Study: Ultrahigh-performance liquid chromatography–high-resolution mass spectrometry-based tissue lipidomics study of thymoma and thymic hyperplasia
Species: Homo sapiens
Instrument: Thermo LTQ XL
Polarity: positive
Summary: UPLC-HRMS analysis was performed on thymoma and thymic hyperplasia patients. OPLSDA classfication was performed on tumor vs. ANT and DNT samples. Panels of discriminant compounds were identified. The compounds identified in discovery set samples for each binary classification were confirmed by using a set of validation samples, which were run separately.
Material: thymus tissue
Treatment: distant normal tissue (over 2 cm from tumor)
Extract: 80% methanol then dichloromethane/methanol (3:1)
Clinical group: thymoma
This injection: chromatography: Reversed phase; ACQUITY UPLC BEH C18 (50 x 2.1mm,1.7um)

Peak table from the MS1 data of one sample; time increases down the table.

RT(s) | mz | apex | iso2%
79 | 122.080 | 4.6e3 | -
79 | 813.497 | 4.2e3 | -
79 | 968.565 | 3.9e3 | -
79 | 409.182 | 3.8e3 | -
79 | 963.639 | 3.6e3 | -
79 | 381.205 | 3.2e3 | -
79 | 828.536 | 3.0e3 | -
80 | 408.307 | 5.2e4 | -
80 | 707.500 | 3.5e4 | 10
80 | 105.042 | 3.1e4 | -
80 | 685.517 | 2.8e4 | -
80 | 690.530 | 2.7e4 | -
80 | 634.536 | 2.7e4 | -
80 | 682.517 | 2.6e4 | -
80 | 966.788 | 1.7e4 | -
80 | 1198.022 | 1.5e4 | -
80 | 696.506 | 1.3e4 | -
80 | 916.751 | 1.1e4 | -
80 | 116.081 | 9.9e3 | -
80 | 406.328 | 9.8e3 | -
80 | 386.325 | 9.0e3 | -
80 | 340.393 | 9.0e3 | -
80 | 294.279 | 7.9e3 | -
80 | 146.165 | 7.5e3 | -
80 | 534.354 | 6.6e3 | -
80 | 683.538 | 6.0e3 | -
80 | 706.504 | 5.8e3 | -
80 | 688.453 | 5.2e3 | -
80 | 709.536 | 4.9e3 | -
80 | 424.281 | 4.8e3 | -
80 | 447.252 | 4.3e3 | -
80 | 469.359 | 4.3e3 | -
80 | 635.478 | 4.1e3 | -
80 | 977.778 | 3.8e3 | -
80 | 189.102 | 3.6e3 | -
80 | 483.222 | 3.3e3 | -
80 | 430.199 | 3.0e3 | -
81 | 348.310 | 3.6e4 | -
81 | 433.283 | 1.5e4 | -
81 | 461.304 | 1.3e4 | -
81 | 305.156 | 9.9e3 | -
81 | 612.554 | 9.8e3 | -
81 | 364.341 | 9.7e3 | -
81 | 331.284 | 9.2e3 | -
81 | 313.273 | 8.5e3 | -
81 | 453.165 | 6.7e3 | -
81 | 920.685 | 6.5e3 | -
81 | 365.156 | 4.7e3 | -
81 | 906.567 | 4.4e3 | -
81 | 393.208 | 4.2e3 | -
81 | 471.325 | 3.9e3 | -
81 | 753.503 | 3.4e3 | -
81 | 308.294 | 3.2e3 | -
82 | 401.247 | 2.8e4 | -
82 | 565.402 | 2.8e4 | -
82 | 296.294 | 8.7e3 | -
82 | 664.452 | 7.7e3 | -
82 | 338.341 | 3.6e3 | -
82 | 346.330 | 3.1e3 | -
82 | 589.565 | 3.1e3 | -
83 | 714.601 | 1.1e4 | -
83 | 876.659 | 8.5e3 | -
83 | 830.551 | 5.3e3 | -
83 | 879.611 | 3.9e3 | -
83 | 713.607 | 3.9e3 | -
83 | 546.435 | 3.8e3 | -
84 | 320.315 | 8.6e3 | -
84 | 610.458 | 6.2e3 | -
84 | 130.122 | 4.1e3 | -
84 | 857.595 | 3.9e3 | -
85 | 429.404 | 2.0e4 | -
85 | 832.633 | 1.2e4 | -
85 | 833.069 | 6.4e3 | -
85 | 876.594 | 4.0e3 | -
85 | 920.544 | 3.8e3 | -
85 | 428.327 | 3.5e3 | -
85 | 372.258 | 3.3e3 | -
85 | 122.125 | 3.0e3 | -
86 | 177.033 | 7.5e4 | -
86 | 700.482 | 5.9e4 | -
86 | 316.309 | 6.2e3 | -
86 | 691.476 | 4.5e3 | -
86 | 835.583 | 4.2e3 | -
86 | 548.725 | 3.4e3 | -
87 | 788.606 | 1.0e4 | -
87 | 437.344 | 1.0e4 | -
87 | 446.374 | 9.5e3 | -
87 | 328.232 | 8.0e3 | -
87 | 813.568 | 6.9e3 | -
87 | 161.070 | 4.0e3 | -
87 | 563.066 | 3.1e3 | -
87 | 520.329 | 3.0e3 | -
88 | 678.469 | 7.5e4 | 3
88 | 558.435 | 1.7e4 | -
88 | 628.192 | 1.5e4 | 28
88 | 284.206 | 1.4e4 | -
88 | 791.558 | 9.9e3 | -
88 | 669.463 | 6.3e3 | -
88 | 334.310 | 3.2e3 | -
88 | 488.298 | 3.1e3 | -
88 | 534.049 | 3.1e3 | -
89 | 678.970 | 2.3e4 | -
89 | 240.180 | 1.5e4 | -
89 | 769.544 | 1.3e4 | -
89 | 744.580 | 1.1e4 | -
89 | 426.465 | 9.6e3 | -
89 | 548.392 | 4.8e3 | -
89 | 656.223 | 4.2e3 | -
89 | 146.117 | 4.1e3 | -
89 | 158.117 | 4.1e3 | -
89 | 510.389 | 3.7e3 | -
90 | 123.055 | 5.6e4 | -
90 | 436.341 | 5.4e4 | -
90 | 823.549 | 3.8e3 | -
90 | 868.590 | 3.2e3 | -
90 | 519.375 | 3.2e3 | -
91 | 747.530 | 1.5e4 | -
91 | 466.327 | 1.3e4 | -
91 | 262.252 | 3.2e3 | -
92 | 700.554 | 1.0e4 | -
92 | 647.450 | 7.4e3 | -
92 | 357.335 | 5.5e3 | -
93 | 725.519 | 2.0e4 | -
93 | 656.455 | 1.6e4 | -
93 | 402.392 | 6.0e3 | -
93 | 852.593 | 5.1e3 | -
93 | 475.330 | 4.4e3 | -
94 | 634.441 | 6.6e3 | -
94 | 836.598 | 5.5e3 | -
94 | 526.444 | 3.0e3 | -
96 | 656.528 | 1.1e4 | -
97 | 703.506 | 3.6e4 | -
97 | 625.437 | 8.2e3 | -
97 | 834.583 | 3.6e3 | -
98 | 681.492 | 3.5e4 | -
98 | 806.551 | 1.7e4 | 13
98 | 221.060 | 8.4e3 | -
99 | 612.502 | 1.2e4 | -
100 | 612.429 | 3.9e3 | -
100 | 472.319 | 3.9e3 | -
100 | 231.971 | 3.6e3 | -
100 | 416.372 | 3.1e3 | -
101 | 659.480 | 4.1e4 | -
101 | 324.216 | 2.5e4 | -
101 | 603.424 | 1.2e4 | -
101 | 196.154 | 6.8e3 | -
101 | 294.981 | 3.9e3 | -
101 | 1188.817 | 3.4e3 | -
101 | 328.320 | 3.3e3 | -
102 | 259.965 | 3.6e3 | -
103 | 186.043 | 6.9e4 | -
103 | 637.466 | 4.3e4 | -
103 | 125.986 | 2.6e4 | -
103 | 470.361 | 1.2e4 | -
103 | 568.476 | 1.1e4 | -
103 | 544.455 | 5.5e3 | -
103 | 500.464 | 4.8e3 | -
103 | 478.408 | 3.6e3 | -
103 | 605.441 | 3.4e3 | -
104 | 123.055 | 5.5e4 | -
104 | 615.453 | 3.4e4 | -
104 | 423.325 | 3.4e4 | -
104 | 850.577 | 1.2e4 | -
104 | 790.557 | 1.2e4 | -
104 | 540.423 | 1.2e4 | -
104 | 458.361 | 1.1e4 | -
104 | 425.303 | 9.3e3 | -
104 | 788.541 | 6.9e3 | -
104 | 171.991 | 5.5e3 | -
104 | 329.352 | 4.1e3 | -
104 | 442.335 | 3.5e3 | -
105 | 441.335 | 5.1e4 | 11
105 | 450.377 | 7.8e3 | -
105 | 1144.789 | 5.6e3 | -
105 | 387.267 | 4.1e3 | -
107 | 447.324 | 1.1e4 | -
107 | 512.392 | 8.2e3 | -
107 | 401.340 | 7.7e3 | -
107 | 565.564 | 6.8e3 | -
107 | 463.316 | 4.9e3 | -
108 | 581.411 | 8.3e3 | -
108 | 524.450 | 7.4e3 | -
108 | 368.246 | 6.7e3 | -
108 | 591.580 | 4.8e3 | -
108 | 306.276 | 4.1e3 | -
108 | 536.369 | 4.0e3 | -
108 | 816.572 | 3.0e3 | -
109 | 301.321 | 2.5e4 | -
109 | 332.291 | 1.2e4 | -
109 | 1168.846 | 5.5e3 | -
109 | 460.319 | 4.4e3 | -
109 | 510.352 | 3.7e3 | -
109 | 641.593 | 3.6e3 | -
110 | 327.336 | 5.9e4 | -
110 | 394.262 | 6.1e3 | -
110 | 198.638 | 4.3e3 | -
112 | 355.367 | 2.2e4 | -
112 | 556.170 | 7.2e3 | -
112 | 473.340 | 6.1e3 | -
112 | 1124.821 | 5.6e3 | -
